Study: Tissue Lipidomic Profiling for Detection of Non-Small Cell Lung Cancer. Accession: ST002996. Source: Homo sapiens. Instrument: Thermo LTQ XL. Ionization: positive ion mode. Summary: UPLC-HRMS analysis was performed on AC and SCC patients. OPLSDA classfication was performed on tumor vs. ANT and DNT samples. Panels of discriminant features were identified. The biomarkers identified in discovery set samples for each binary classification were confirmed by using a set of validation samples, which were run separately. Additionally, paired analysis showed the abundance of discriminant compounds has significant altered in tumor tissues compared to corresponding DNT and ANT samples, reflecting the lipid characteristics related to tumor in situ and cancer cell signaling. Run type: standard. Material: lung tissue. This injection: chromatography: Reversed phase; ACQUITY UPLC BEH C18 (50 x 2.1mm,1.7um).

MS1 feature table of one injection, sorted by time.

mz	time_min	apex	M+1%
133.0973	10.37	7.7e4	-
121.1246	10.39	3.2e5	-
259.0393	10.39	1.2e5	-
666.5357	10.39	1.1e5	-
651.5672	10.39	1.0e5	-
445.2122	10.39	1.0e5	-
314.2690	10.39	9.8e4	-
135.0554	10.39	9.5e4	-
157.1224	10.39	8.6e4	-
548.1622	10.41	1.2e5	-
621.5621	10.43	2.9e5	-
143.0815	10.43	1.6e5	-
520.3331	10.43	1.2e5	-
173.0798	10.43	1.1e5	-
322.3186	10.43	1.1e5	-
150.1125	10.45	2.0e5	-
570.8610	10.45	1.8e5	-
152.0819	10.45	1.3e5	-
227.1835	10.45	1.1e5	-
396.2591	10.45	1.0e5	-
361.3660	10.45	9.1e4	-
313.1987	10.45	9.1e4	-
726.4617	10.45	8.7e4	-
458.2805	10.45	8.4e4	-
600.4687	10.45	8.3e4	-
183.1016	10.45	7.7e4	-
587.5486	10.47	2.7e5	-
548.8478	10.47	1.3e5	-
154.0050	10.47	1.1e5	-
200.1645	10.47	1.0e5	-
151.0353	10.47	1.0e5	-
164.0819	10.47	9.3e4	-
565.5668	10.49	3.6e5	49
357.0080	10.49	1.0e5	-
828.6194	10.49	9.9e4	-
788.6297	10.49	9.3e4	-
433.2418	10.49	6.9e4	-
162.0705	10.51	1.2e5	-
220.1057	10.51	1.1e5	-
394.3083	10.51	9.4e4	-
658.9134	10.51	9.4e4	119
150.0762	10.51	9.1e4	-
173.0921	10.53	1.4e5	-
441.2977	10.53	1.2e5	-
734.6482	10.53	1.2e5	-
180.1019	10.53	1.1e5	-
304.0244	10.53	1.0e5	-
237.1849	10.53	8.8e4	-
360.1329	10.55	1.1e5	-
141.1022	10.55	9.9e4	-
406.3519	10.57	1.6e5	-
185.0234	10.57	1.3e5	-
141.0658	10.57	1.2e5	-
186.1852	10.57	1.1e5	-
351.2701	10.57	9.1e4	-
723.5316	10.59	1.4e5	-
213.1597	10.59	1.1e5	-
163.1117	10.59	9.8e4	-
406.3569	10.61	1.2e5	-
371.3155	10.61	1.1e5	-
116.0822	10.61	1.0e5	-
322.2952	10.61	1.0e5	-
537.1665	10.61	9.4e4	-
598.5769	10.62	2.8e5	-
767.6566	10.62	1.4e5	-
481.5178	10.62	1.1e5	-
297.2619	10.62	1.1e5	-
383.3313	10.62	9.4e4	-
496.4211	10.62	8.7e4	-
162.1489	10.62	8.2e4	-
467.1942	10.62	8.0e4	-
731.6273	10.64	1.3e5	-
270.2427	10.64	1.2e5	-
797.6325	10.64	9.9e4	-
629.3783	10.66	1.4e5	-
411.1055	10.66	1.1e5	-
109.0764	10.66	9.7e4	-
254.2478	10.66	9.7e4	-
137.0961	10.66	8.5e4	-
163.1328	10.66	8.5e4	-
175.1190	10.68	1.9e5	-
780.6337	10.68	1.1e5	-
153.0659	10.68	8.8e4	-
118.1229	10.70	1.6e5	-
363.3297	10.70	1.2e5	-
322.3187	10.70	1.1e5	-
237.1526	10.70	1.1e5	-
368.1131	10.70	8.9e4	-
222.0197	10.70	8.5e4	-
120.0559	10.70	7.5e4	-
173.0809	10.72	1.5e5	-
149.0710	10.72	1.3e5	-
556.4424	10.72	1.1e5	-
571.1430	10.72	9.6e4	-
291.2723	10.72	8.2e4	-
141.0910	10.72	8.1e4	-
200.1645	10.72	8.0e4	-
167.1067	10.74	1.1e5	-
242.2841	10.74	1.0e5	-
480.3534	10.74	9.8e4	-
600.4683	10.74	8.9e4	-
357.0080	10.76	1.0e5	-
313.1986	10.76	1.0e5	-
851.7804	10.78	1.5e5	-
682.4864	10.78	1.2e5	-
117.0662	10.78	1.1e5	-
183.1017	10.78	7.7e4	-
591.5822	10.80	2.2e5	-
613.5641	10.80	1.6e5	-
723.5315	10.80	1.1e5	-
548.1623	10.80	1.0e5	-
429.2402	10.80	1.0e5	-
449.1177	10.80	9.7e4	-
624.2361	10.80	9.6e4	-
220.1057	10.80	8.9e4	-
146.0812	10.82	1.1e5	-
150.0914	10.82	1.0e5	-
111.0921	10.82	9.1e4	-
818.6131	10.82	8.4e4	-
328.2847	10.84	1.3e5	-
150.0662	10.84	1.2e5	-
350.2304	10.84	1.1e5	-
396.2589	10.84	1.0e5	-
155.0815	10.84	9.3e4	-
570.4579	10.84	8.9e4	-
473.2652	10.86	1.2e5	-
749.5458	10.86	8.8e4	-
750.5610	10.90	1.3e5	-
145.9855	10.90	1.2e5	-
151.0353	10.92	1.3e5	-
110.0717	10.92	1.3e5	-
449.0579	10.92	1.2e5	-
161.0822	10.92	9.6e4	-
612.1836	10.92	8.5e4	-
277.0498	10.94	1.3e5	-
130.0864	10.94	1.2e5	-
294.2426	10.94	8.7e4	-
236.1676	10.96	1.3e5	-
198.1237	10.96	1.3e5	-
361.3657	10.96	1.1e5	-
116.0709	10.96	1.1e5	-
564.3592	10.96	1.0e5	-
496.4209	10.96	9.6e4	-
155.0815	10.96	9.5e4	-
138.1026	10.98	1.6e5	-
593.1248	10.98	1.3e5	-
253.0496	10.98	1.2e5	-
127.0868	10.98	1.1e5	-
157.1224	10.98	1.1e5	-
629.3782	10.98	1.0e5	-
322.2952	11.00	1.1e5	-
772.2368	11.02	1.2e5	-
256.2270	11.02	1.1e5	-
155.0702	11.02	9.9e4	-
617.5118	11.02	9.3e4	-
155.1066	11.02	9.0e4	-
109.0764	11.02	8.9e4	-
116.1073	11.04	1.9e5	-
800.2477	11.04	1.6e5	-
123.0919	11.04	1.1e5	-
360.1327	11.04	1.1e5	-
135.0554	11.04	1.1e5	-
437.3738	11.04	9.7e4	-
445.4007	11.04	9.3e4	-
197.0372	11.04	8.5e4	-
785.2320	11.06	2.0e5	-
299.0617	11.06	1.8e5	-
113.0713	11.06	1.6e5	-
801.2470	11.06	1.4e5	-
129.1024	11.06	1.4e5	-
142.1227	11.06	1.4e5	-
435.3275	11.06	1.3e5	-
394.3526	11.06	1.1e5	-
327.2015	11.06	1.1e5	-
137.0822	11.06	9.2e4	-
409.3115	11.06	9.1e4	-
799.2480	11.08	1.9e5	-
341.1085	11.08	1.9e5	-
332.2196	11.08	1.2e5	-
173.0806	11.08	1.1e5	-
204.0544	11.08	9.9e4	-
186.1488	11.08	8.0e4	-
338.3205	11.09	1.4e5	-
283.2631	11.09	1.2e5	-
266.0133	11.09	1.0e5	-
480.3531	11.09	8.6e4	-
658.4115	11.11	1.2e5	-
167.0815	11.11	8.2e4	-
168.1019	11.13	1.3e5	-
467.1941	11.13	1.1e5	-
624.2366	11.13	1.1e5	-
162.0705	11.13	1.1e5	-
357.0079	11.13	1.1e5	-
379.3012	11.13	9.5e4	-
103.9560	11.13	8.3e4	-
121.1181	11.15	8.9e4	-
365.0818	11.17	1.4e5	-
284.2278	11.17	1.4e5	-
406.3012	11.17	1.2e5	-
167.1067	11.17	1.1e5	-
